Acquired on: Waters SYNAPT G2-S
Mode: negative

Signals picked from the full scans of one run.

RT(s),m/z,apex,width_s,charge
878,254.920,8.3e1,11,-
880,389.773,3.5e2,21,-
880,346.815,2.8e2,29,-
880,249.836,2.1e2,14,-
880,365.814,1.1e2,9,-
880,238.869,1.1e2,7,-
880,316.889,9.0e1,21,-
880,466.760,6.7e1,16,-
881,369.786,9.0e1,13,-
881,111.009,8.4e1,11,-
881,217.909,6.9e1,6,-
882,248.847,5.3e2,33,-
882,348.813,9.3e1,10,-
882,503.704,9.2e1,11,-
883,338.820,2.3e2,9,-
883,487.740,9.4e1,6,-
883,400.785,7.2e1,12,-
884,631.189,8.6e1,7,-
884,156.894,8.3e1,12,-
885,185.893,8.3e1,9,-
886,332.840,1.9e2,5,-
887,170.890,1.9e2,5,-
888,274.825,1.1e2,17,-
888,186.856,1.0e2,6,-
888,184.904,7.7e1,12,-
891,411.982,8.8e1,12,-
891,334.833,8.0e1,8,-
892,390.782,1.4e2,8,-
892,478.790,1.1e2,6,-
892,160.893,4.5e1,9,-
894,121.029,1.4e2,12,-
